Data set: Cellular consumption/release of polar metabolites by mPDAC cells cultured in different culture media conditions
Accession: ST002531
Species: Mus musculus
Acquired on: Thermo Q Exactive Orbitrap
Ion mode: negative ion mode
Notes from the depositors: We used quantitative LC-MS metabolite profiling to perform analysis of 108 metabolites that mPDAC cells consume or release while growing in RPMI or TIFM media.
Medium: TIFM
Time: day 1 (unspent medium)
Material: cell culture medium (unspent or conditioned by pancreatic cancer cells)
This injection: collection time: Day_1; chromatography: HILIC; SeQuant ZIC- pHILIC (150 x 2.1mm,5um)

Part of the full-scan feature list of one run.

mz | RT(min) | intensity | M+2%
881.679 | 1.89 | 2.1e5 | -
321.213 | 1.89 | 1.8e5 | -
553.706 | 1.91 | 2.4e5 | -
395.248 | 1.91 | 2.2e5 | -
613.548 | 1.91 | 1.6e5 | -
699.305 | 1.91 | 1.6e5 | -
188.421 | 1.91 | 1.6e5 | -
211.733 | 1.91 | 1.5e5 | -
360.119 | 1.91 | 1.3e5 | -
119.947 | 1.91 | 1.2e5 | -
192.224 | 1.91 | 1.2e5 | -
74.531 | 1.91 | 1.0e5 | -
86.022 | 1.91 | 9.4e4 | -
159.428 | 1.93 | 2.6e5 | -
159.543 | 1.93 | 2.5e5 | -
210.349 | 1.93 | 2.3e5 | -
778.650 | 1.93 | 2.1e5 | -
294.402 | 1.93 | 1.9e5 | -
755.663 | 1.93 | 1.9e5 | -
77.288 | 1.93 | 1.6e5 | -
133.055 | 1.93 | 1.6e5 | -
775.627 | 1.93 | 1.5e5 | -
130.847 | 1.93 | 1.5e5 | -
158.589 | 1.93 | 1.5e5 | -
128.692 | 1.93 | 1.4e5 | -
436.948 | 1.93 | 1.3e5 | -
85.250 | 1.93 | 1.3e5 | -
136.086 | 1.93 | 1.3e5 | -
162.540 | 1.93 | 1.3e5 | -
152.924 | 1.93 | 1.3e5 | -
166.960 | 1.93 | 1.1e5 | -
73.602 | 1.93 | 1.1e5 | -
81.553 | 1.93 | 1.0e5 | -
662.400 | 1.95 | 2.6e5 | -
159.425 | 1.95 | 2.5e5 | -
585.515 | 1.95 | 2.2e5 | -
337.208 | 1.95 | 2.2e5 | -
92.470 | 1.95 | 2.1e5 | -
353.204 | 1.95 | 2.0e5 | -
384.524 | 1.95 | 2.0e5 | -
216.296 | 1.95 | 1.9e5 | -
385.336 | 1.95 | 1.8e5 | -
221.007 | 1.95 | 1.7e5 | -
224.232 | 1.95 | 1.6e5 | -
232.614 | 1.95 | 1.6e5 | -
121.884 | 1.95 | 1.6e5 | -
107.594 | 1.95 | 1.5e5 | -
165.602 | 1.95 | 1.5e5 | -
301.904 | 1.95 | 1.5e5 | -
411.498 | 1.95 | 1.4e5 | -
350.366 | 1.95 | 1.4e5 | -
74.219 | 1.95 | 1.4e5 | -
506.356 | 1.95 | 1.4e5 | -
104.413 | 1.95 | 1.4e5 | -
108.137 | 1.95 | 1.3e5 | -
176.458 | 1.95 | 1.3e5 | -
88.799 | 1.95 | 1.3e5 | -
78.090 | 1.95 | 1.1e5 | -
85.189 | 1.95 | 1.0e5 | -
93.443 | 1.95 | 1.0e5 | -
87.592 | 1.95 | 9.4e4 | -
74.210 | 1.95 | 9.3e4 | -
683.501 | 1.97 | 2.4e5 | -
457.230 | 1.97 | 2.3e5 | -
751.635 | 1.97 | 2.3e5 | -
433.159 | 1.97 | 2.2e5 | -
752.645 | 1.97 | 2.1e5 | -
464.178 | 1.97 | 2.1e5 | -
205.875 | 1.97 | 2.0e5 | -
523.369 | 1.97 | 1.9e5 | -
350.359 | 1.97 | 1.8e5 | -
261.018 | 1.97 | 1.7e5 | -
299.262 | 1.97 | 1.7e5 | -
340.997 | 1.97 | 1.7e5 | -
192.245 | 1.97 | 1.6e5 | -
197.527 | 1.97 | 1.6e5 | -
105.986 | 1.97 | 1.6e5 | -
264.922 | 1.97 | 1.6e5 | -
355.269 | 1.97 | 1.5e5 | -
144.137 | 1.97 | 1.5e5 | -
99.419 | 1.97 | 1.5e5 | -
93.007 | 1.97 | 1.5e5 | -
74.201 | 1.97 | 1.4e5 | -
230.306 | 1.97 | 1.4e5 | -
119.313 | 1.97 | 1.3e5 | -
97.521 | 1.97 | 1.3e5 | -
79.106 | 1.97 | 1.3e5 | -
98.800 | 1.97 | 1.3e5 | -
146.692 | 1.97 | 1.2e5 | -
88.779 | 1.97 | 1.2e5 | -
179.924 | 1.97 | 1.2e5 | -
85.197 | 1.97 | 1.1e5 | -
160.547 | 1.97 | 1.1e5 | -
81.197 | 1.97 | 1.1e5 | -
74.844 | 1.97 | 1.1e5 | -
75.478 | 1.97 | 1.1e5 | -
109.240 | 1.97 | 1.1e5 | -
89.206 | 1.97 | 1.1e5 | -
82.637 | 1.97 | 1.1e5 | -
138.031 | 1.97 | 1.0e5 | -
